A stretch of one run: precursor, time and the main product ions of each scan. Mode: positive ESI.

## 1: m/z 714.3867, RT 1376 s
High (above 30% of base peak) | 613.268 669.331 369.182
Mid (5-30%) | 557.206 313.120
Low (below 5%) | 283.109 181.026 283.263 245.093

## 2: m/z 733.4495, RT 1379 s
High (above 30% of base peak) | 191.143 135.080
Mid (5-30%) | 184.073 548.238 269.153 482.227 604.301 149.095
Low (below 5%) | 165.127 207.138 470.226 163.147 179.142 592.464 189.127 574.440

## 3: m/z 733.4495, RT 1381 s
High (above 30% of base peak) | 592.422 604.338 715.451
Mid (5-30%) | 717.508 184.077 690.555 689.478 574.518 700.508 648.423 474.757 673.525 464.306 589.393 697.613 675.174 696.928 635.461 674.357 617.868 617.244 605.120 504.305
Low (below 5%) | 630.184 556.427 295.201 527.302 546.463 417.350 524.579 294.170 677.490 646.056 451.326 491.174 595.253

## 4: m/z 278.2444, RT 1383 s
High (above 30% of base peak) | 261.244 243.195
Mid (5-30%) | 260.197 250.283 191.123 123.078 85.082 152.055 189.120 236.144 208.207 154.154 166.073
Low (below 5%) | 163.058

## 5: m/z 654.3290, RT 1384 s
High (above 30% of base peak) | 567.444 370.131 356.268 506.389 369.186 462.347 611.451 598.547 610.239 574.425
Mid (5-30%) | 596.613 421.514 249.081 416.097 222.161 556.653 465.156 636.241 204.933 635.606

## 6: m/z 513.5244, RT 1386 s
High (above 30% of base peak) | 257.241 258.217 256.196

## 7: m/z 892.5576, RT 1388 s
High (above 30% of base peak) | 581.242 525.179 184.073 256.262
Mid (5-30%) | 393.086 637.299 337.023 636.292 257.267 469.118 709.463
Low (below 5%) | 248.719 539.451 537.880 572.338 256.840 694.515 264.900 255.181

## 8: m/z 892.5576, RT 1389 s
High (above 30% of base peak) | 637.358
Mid (5-30%) | 874.601 833.467 636.393 805.522
Low (below 5%) | 707.745 769.599 849.574 856.580 256.204 751.651 581.267

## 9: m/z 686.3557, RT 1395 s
High (above 30% of base peak) | 668.898 628.450 184.035 587.605 667.535 643.317 630.209
Mid (5-30%) | 594.207 599.711 546.667 626.482 589.399 655.614 349.037 502.542 663.443 611.827 627.518 625.406 407.095 417.342 572.420 191.237 389.261 434.086 345.869 454.198 513.391 657.224 460.377 669.768 354.144 265.139 601.294 585.443

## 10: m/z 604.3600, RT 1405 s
High (above 30% of base peak) | 463.410
Mid (5-30%) | 265.217 548.397
Low (below 5%) | 386.288 319.173 546.522 464.205 516.887 561.192 547.670 321.210 462.410 488.363 587.222 586.106

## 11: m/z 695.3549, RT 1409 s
High (above 30% of base peak) | 677.396 597.517 610.297 551.576 376.264
Mid (5-30%) | 440.441 527.413 554.480 505.219 662.481 595.441 526.269 618.702 686.482 184.151 457.267 311.337 427.179 339.729 499.764 678.364 634.206 548.459 566.116 631.381 652.746 524.875 438.422 552.556 667.288 477.398 211.092 584.777 402.371 454.244 451.035

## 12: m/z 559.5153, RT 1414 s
High (above 30% of base peak) | 541.379 542.387 418.390
Mid (5-30%) | 461.420 280.270 524.496 501.507 550.715 543.364 417.345
Low (below 5%) | 525.550 516.334 454.480 502.341 515.455 486.229 478.276 421.193 471.419 263.156 549.602 278.742 499.309 521.748 458.287 294.010 527.302 195.029 387.363 477.198 198.111 300.205 517.685

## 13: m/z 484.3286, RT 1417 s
High (above 30% of base peak) | 343.311
Mid (5-30%) | 341.304 342.307
Low (below 5%) | 155.010 461.255 184.074 215.273 312.314

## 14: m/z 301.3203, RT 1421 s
High (above 30% of base peak) | 217.273 241.087
Mid (5-30%) | 106.976 240.273 258.183 283.342 199.131 156.196 273.303

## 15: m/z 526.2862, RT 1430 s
High (above 30% of base peak) | 465.235 526.287
Mid (5-30%) | 167.979
Low (below 5%) | 483.245 185.990 470.120 184.073

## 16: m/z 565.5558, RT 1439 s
High (above 30% of base peak) | 283.236 282.197 284.219
Low (below 5%) | 266.314 425.415

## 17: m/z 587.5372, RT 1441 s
High (above 30% of base peak) | 569.437 342.326 396.354 395.443 570.485 489.393 341.365
Mid (5-30%) | 499.503 527.366 542.465 320.071 513.370 447.443 311.272 545.316 369.349 526.208 321.168 543.368 559.363 509.069 419.306 306.217 413.269 401.947 497.451 544.317 488.165 390.369 407.689 551.203 466.364 557.781 367.049 443.306 383.362

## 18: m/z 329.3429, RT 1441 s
High (above 30% of base peak) | 98.984
Mid (5-30%) | 174.991 311.317 232.091 312.317 286.310 187.110 255.118 313.784 175.072 134.963

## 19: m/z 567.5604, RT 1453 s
High (above 30% of base peak) | 549.438 495.448 393.204 551.470 284.347
Mid (5-30%) | 536.073 266.262 286.769 213.099 469.465 185.089 428.517 524.372 341.355 479.366 308.143 184.082 360.373 227.245 412.428 438.291 540.297 439.275 505.528 389.184 488.393 419.285 318.096 467.022 537.534 496.560 223.242
Low (below 5%) | 483.288 323.021 520.376

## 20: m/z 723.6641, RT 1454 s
High (above 30% of base peak) | 582.638 625.571
Mid (5-30%) | 705.571 706.542 626.416
Low (below 5%) | 441.348 583.546 663.386 603.650 586.467 524.569 667.631 442.212 687.932 184.089 525.557 701.316 691.788 411.059 506.425

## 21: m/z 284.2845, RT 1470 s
High (above 30% of base peak) | 267.229 249.212
Mid (5-30%) | 266.248 248.247
Low (below 5%) | 247.246 150.085 186.202 200.130

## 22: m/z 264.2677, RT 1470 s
High (above 30% of base peak) | 247.295
Mid (5-30%) | 163.168 153.112 81.048

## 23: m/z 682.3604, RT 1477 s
High (above 30% of base peak) | 637.270
Mid (5-30%) | 664.434 541.534 510.317 595.208 584.482 636.209
Low (below 5%) | 632.031 345.059 599.786 638.345 665.436 626.370 663.763 624.494 498.443 561.750 593.119 596.847 650.426 646.308 291.079 647.236 672.863 583.625 476.438 425.286

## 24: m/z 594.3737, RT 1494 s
High (above 30% of base peak) | 482.338 341.292
Mid (5-30%) | 464.327 576.436
Low (below 5%) | 453.302 142.043 392.352 340.028 575.539

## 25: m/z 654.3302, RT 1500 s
High (above 30% of base peak) | 513.353 611.330
Mid (5-30%) | 531.363 128.953 443.256 184.073
Low (below 5%) | 567.262 164.008 326.244 95.085 246.831 510.256 491.584 519.483 172.805 104.926 300.040 98.898 190.184 224.260 234.979 428.740 271.990 141.915 482.192

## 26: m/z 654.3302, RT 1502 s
High (above 30% of base peak) | 611.373 636.472
Mid (5-30%) | 513.415 531.411 637.351 386.322
Low (below 5%) | 556.494 532.459 627.280 606.284 595.433 486.505 527.410 598.389

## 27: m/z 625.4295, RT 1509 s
High (above 30% of base peak) | 406.213 407.243 593.538 339.352 540.201 607.508 578.433 493.393
Mid (5-30%) | 391.459 279.120 249.031 527.286 437.187 303.060 549.459 262.185 534.477 256.076 215.059 579.335 171.186 539.057 483.712 497.272 479.428 316.322 261.191 568.978 342.352 567.383 576.096 501.309 323.213 566.523 344.307
Low (below 5%) | 613.097

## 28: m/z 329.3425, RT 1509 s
High (above 30% of base peak) | 98.984
Mid (5-30%) | 174.992 176.989 128.952 311.237
Low (below 5%) | 109.076 256.958 185.208 127.839 180.789 109.100 172.042 95.085 98.868 155.964

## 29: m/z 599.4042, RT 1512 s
High (above 30% of base peak) | 220.177 219.174 221.180
Mid (5-30%) | 313.275
Low (below 5%) | 163.112 282.274 128.952 299.072 361.285 490.818 580.522 109.022 132.157 511.455 336.334

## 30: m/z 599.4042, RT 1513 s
High (above 30% of base peak) | 517.381 220.189 313.286 582.354 541.292 514.135 353.180 311.309 221.076 543.452 581.534
Mid (5-30%) | 476.455 525.558 567.491 535.224 368.199 555.886 343.393 295.055 277.094 508.150 397.445 312.288 411.293 367.413 219.098 529.644 511.460 269.273 332.307 458.534 205.017 278.277 203.101 319.272 325.353

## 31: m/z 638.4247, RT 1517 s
High (above 30% of base peak) | 583.258
Mid (5-30%) | 582.259 621.498 581.235 515.457 341.402
Low (below 5%) | 622.324 575.540 471.192 251.167 352.834 454.349 273.138 541.439 583.892 298.171 579.135 355.171 219.121 617.688

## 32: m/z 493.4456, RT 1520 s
High (above 30% of base peak) | 171.149 154.122
Mid (5-30%) | 128.953 265.092 368.179 302.376 109.096 105.025 248.870 108.054 110.030
Low (below 5%) | 133.057 92.032 423.726 105.938

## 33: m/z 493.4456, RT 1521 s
High (above 30% of base peak) | 435.405 475.327
Mid (5-30%) | 421.408 448.297 265.183 128.838 403.443 433.359 385.210 439.344 376.360 299.344 255.139 239.270 147.177 365.269 264.033 396.244 341.351 309.369 449.499 379.186
Low (below 5%) | 125.081 437.368 404.220 476.565 211.005 447.207 183.012 211.847 434.362 263.194 429.195 156.952 395.294 246.945

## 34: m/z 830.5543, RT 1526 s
High (above 30% of base peak) | 812.538
Mid (5-30%) | 794.605 183.968 672.547 743.448 689.330 813.256
Low (below 5%) | 771.507 787.080 496.558 629.701 729.364 707.672 645.524 769.514

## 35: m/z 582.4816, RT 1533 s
High (above 30% of base peak) | 301.211
Mid (5-30%) | 337.023 338.027 526.184 394.089 393.086 470.119 303.220 184.073 148.120 117.091 469.114
Low (below 5%) | 185.077 239.046 147.117 302.212 481.174 399.037

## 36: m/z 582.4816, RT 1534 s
High (above 30% of base peak) | 301.172
Mid (5-30%) | 304.213 526.247 564.467 565.506
Low (below 5%) | 537.417 519.390 441.311 525.486 501.524

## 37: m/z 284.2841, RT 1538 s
High (above 30% of base peak) | 267.227 266.251 248.253 249.232
Mid (5-30%) | 247.309
Low (below 5%) | 164.189 199.166 171.135 151.090 192.169 178.144 265.216 227.285 213.256 150.034 124.162 185.116 153.186 137.077 170.206 166.193 157.097 149.194 165.123 156.074 143.072 177.170 136.110 123.102

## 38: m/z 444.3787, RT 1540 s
High (above 30% of base peak) | 399.394 381.453 427.190
Mid (5-30%) | 359.294 426.364 338.241 363.283 301.268 384.305 311.254 356.263 349.056 164.928 288.198 193.105 177.182 281.268 302.197 166.103 400.202 106.073 402.275
Low (below 5%) | 344.294 428.271 326.276 326.940 365.409 210.102 287.043 236.105 184.970 371.191 316.045 241.241 205.079 223.960

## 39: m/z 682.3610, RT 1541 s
High (above 30% of base peak) | 581.241 525.179
Mid (5-30%) | 393.085 337.023 637.298 469.116
Low (below 5%) | 194.022 147.117 239.046 133.065 105.070

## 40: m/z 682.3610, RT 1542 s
High (above 30% of base peak) | 637.359 584.630
Mid (5-30%) | 664.467 597.314 534.173 244.192 517.874 554.587 416.414 541.429 558.501 305.209 470.508 435.265 442.457 677.205 624.410 626.253 583.527
Low (below 5%) | 398.091 530.352 438.539 587.395 619.738 595.514 646.638 639.377 397.467 650.963 524.517 194.960 645.797 313.169 474.017 324.185 391.179

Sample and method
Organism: Mus musculus
Mass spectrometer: LTQ Orbitrap Velos
Method: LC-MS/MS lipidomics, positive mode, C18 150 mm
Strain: C57BL/6J
Extract: MPLEx chloroform/methanol, lipid phase
Time: 2 days
Treatment: mock (PBS)
Material: brain cortex
Dataset: Mouse cortex lipidome response to West Nile Virus
